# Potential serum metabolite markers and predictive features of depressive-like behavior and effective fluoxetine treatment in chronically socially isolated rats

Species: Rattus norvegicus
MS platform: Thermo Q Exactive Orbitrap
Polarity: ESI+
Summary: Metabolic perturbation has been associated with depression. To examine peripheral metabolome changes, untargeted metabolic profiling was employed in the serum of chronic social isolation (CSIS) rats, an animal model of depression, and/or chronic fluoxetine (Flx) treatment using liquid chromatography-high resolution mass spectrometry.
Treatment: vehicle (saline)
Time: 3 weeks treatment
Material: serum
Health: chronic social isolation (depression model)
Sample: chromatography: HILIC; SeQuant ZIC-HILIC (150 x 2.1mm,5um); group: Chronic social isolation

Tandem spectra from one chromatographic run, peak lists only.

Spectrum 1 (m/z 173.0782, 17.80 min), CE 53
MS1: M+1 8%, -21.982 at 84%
58.9558,39  82.0557,43  86.0966,49  88.0572,54  91.9529,62  173.0786,100

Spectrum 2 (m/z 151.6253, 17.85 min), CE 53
55.0211,10  58.0655,100  59.0736,53  84.0812,16

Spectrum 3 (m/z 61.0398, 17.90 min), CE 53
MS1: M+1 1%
61.0289,16  61.0401,100  61.0845,4

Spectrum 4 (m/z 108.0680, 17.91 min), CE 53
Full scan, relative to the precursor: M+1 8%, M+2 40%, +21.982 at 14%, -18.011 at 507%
56.5340,58  57.7870,58  87.8622,60  91.9495,100  106.3351,71

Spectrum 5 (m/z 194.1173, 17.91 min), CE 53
58.0656,24  107.0495,100  135.0446,72  194.1179,51

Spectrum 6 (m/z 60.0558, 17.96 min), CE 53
60.0449,19  60.0561,100  60.0812,24

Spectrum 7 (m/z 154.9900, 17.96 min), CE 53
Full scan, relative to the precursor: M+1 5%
72.9375,81  90.0948,100  103.5977,55  105.8279,66  118.6879,56

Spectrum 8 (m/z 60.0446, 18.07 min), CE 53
60.0448,20  60.0561,100  60.0812,24

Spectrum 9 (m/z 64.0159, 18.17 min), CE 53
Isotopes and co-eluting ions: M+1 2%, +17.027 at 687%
50.5746,91  51.0651,98  52.5636,100  56.4461,98

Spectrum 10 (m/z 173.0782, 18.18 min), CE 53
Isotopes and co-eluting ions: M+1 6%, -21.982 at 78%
86.0965,100  122.8555,46  124.9081,40  173.0787,55

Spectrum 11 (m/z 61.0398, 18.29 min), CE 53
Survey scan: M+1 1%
51.5120,2  61.0401,100

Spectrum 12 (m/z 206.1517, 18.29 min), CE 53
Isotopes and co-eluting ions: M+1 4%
58.0655,100  70.0655,70  84.0810,82  142.0599,60  177.9319,37  206.1531,63

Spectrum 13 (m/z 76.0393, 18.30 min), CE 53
51.7415,37  55.5603,38  58.0656,100  63.3134,42

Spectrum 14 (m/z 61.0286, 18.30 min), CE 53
56.2411,11  61.0288,100

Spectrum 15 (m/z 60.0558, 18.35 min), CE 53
60.0448,21  60.0561,100  60.0812,26

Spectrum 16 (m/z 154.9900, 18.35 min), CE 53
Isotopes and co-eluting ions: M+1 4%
73.2105,82  84.7445,90  99.4600,91  109.2475,89  114.0919,100  126.9360,84  145.2182,85  152.5443,92

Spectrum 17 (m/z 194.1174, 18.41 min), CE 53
53.8969,14  58.0656,19  107.0495,100  135.0448,50  194.1181,35

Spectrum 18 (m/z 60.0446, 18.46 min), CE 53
60.0448,20  60.0561,100  60.0812,27

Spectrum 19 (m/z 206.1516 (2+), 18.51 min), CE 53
52.8688,3  53.0391,4  58.0656,100  59.0691,4  59.0734,9  60.0812,19  67.0545,7  68.8638,4  69.0339,8  70.0654,79  71.0690,7  81.1504,4  84.0810,82  85.0843,6  95.0496,5  102.0469,6  103.0545,5  115.0550,5  116.0623,7  120.0815,8  121.3432,4  125.0157,60  128.0624,6  129.0700,6  138.0920,9  165.0116,7  179.0632,7  206.1525,34  240.1719,5  241.1548,17  245.4886,4  252.9595,6  303.9701,4  407.6186,4

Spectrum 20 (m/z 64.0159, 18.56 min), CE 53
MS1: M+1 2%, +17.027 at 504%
51.1993,100  60.1032,84  61.4930,80  62.4155,84

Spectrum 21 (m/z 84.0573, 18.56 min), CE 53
51.8460,14  53.4426,14  55.3613,16  56.0500,100  57.4387,17  57.4951,14  74.6886,19

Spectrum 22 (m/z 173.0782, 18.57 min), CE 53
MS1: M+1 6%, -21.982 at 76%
62.0119,33  62.0385,39  86.0967,100  91.9532,46  173.0796,78

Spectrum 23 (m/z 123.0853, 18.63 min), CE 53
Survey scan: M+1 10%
66.0752,31  80.0498,100  81.0530,61  96.0447,89

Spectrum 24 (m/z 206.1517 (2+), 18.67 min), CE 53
51.9369,5  54.1108,6  58.0656,100  58.8794,5  59.0691,7  60.0812,15  70.0654,79  70.1486,9  77.3780,5  77.9325,5  84.0811,73  117.1711,6  119.0193,9  137.0711,7  154.6096,6  183.5874,6  206.1525,17  241.1530,8  269.5258,6  313.2590,7

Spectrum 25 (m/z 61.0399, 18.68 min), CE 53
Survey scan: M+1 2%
55.8835,2  59.1641,2  61.0401,100

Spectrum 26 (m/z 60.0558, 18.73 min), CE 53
60.0449,20  60.0561,100  60.0812,25

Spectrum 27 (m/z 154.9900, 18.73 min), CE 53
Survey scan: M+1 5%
63.1084,80  68.0826,93  78.3696,100  100.2409,93

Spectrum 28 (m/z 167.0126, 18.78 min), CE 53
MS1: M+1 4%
51.9116,58  61.2156,60  84.9602,100  100.6315,57  126.0190,83

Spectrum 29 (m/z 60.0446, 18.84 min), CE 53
60.0448,21  60.0561,100  60.0812,27

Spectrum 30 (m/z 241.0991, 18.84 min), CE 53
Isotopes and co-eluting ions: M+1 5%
91.9512,23  127.0127,76  128.0160,100  241.1002,29

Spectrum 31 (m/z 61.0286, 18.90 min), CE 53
52.0560,9  61.0289,100

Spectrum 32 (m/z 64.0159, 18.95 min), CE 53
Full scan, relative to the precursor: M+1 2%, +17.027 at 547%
53.3697,93  56.6449,98  59.6640,100

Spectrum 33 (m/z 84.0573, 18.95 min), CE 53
56.0500,100  67.4258,16

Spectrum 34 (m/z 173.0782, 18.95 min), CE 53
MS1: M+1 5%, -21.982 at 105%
64.4814,31  85.7922,34  86.0968,100  101.9460,37  104.6870,35  118.3698,34  173.0796,87

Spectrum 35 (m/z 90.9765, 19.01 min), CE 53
70.6947,50  73.0845,100

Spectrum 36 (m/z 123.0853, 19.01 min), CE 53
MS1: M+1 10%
80.0496,92  96.0447,100  96.0717,25  97.0782,43

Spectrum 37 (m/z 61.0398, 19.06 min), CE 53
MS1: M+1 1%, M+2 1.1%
51.0653,2  51.3340,2  61.0401,100

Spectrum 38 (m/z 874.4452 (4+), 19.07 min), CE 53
509.5331,16  791.4800,16  869.9736,14  1093.2266,28  1093.5629,55  1093.8965,100  1094.2170,26  3103.0291,21

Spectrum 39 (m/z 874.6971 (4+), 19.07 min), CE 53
409.1695,12  546.5297,17  665.6850,15  685.0388,16  707.6179,20  1093.2301,36  1093.5537,100  1093.8959,74  1094.2301,31  3395.5076,25

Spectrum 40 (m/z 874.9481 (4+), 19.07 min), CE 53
260.1575,19  264.1460,21  305.6203,23  380.2527,26  571.6408,26  709.3622,32  1093.5883,56  1093.8895,68  1094.2399,100  1094.5637,34  2517.2109,37
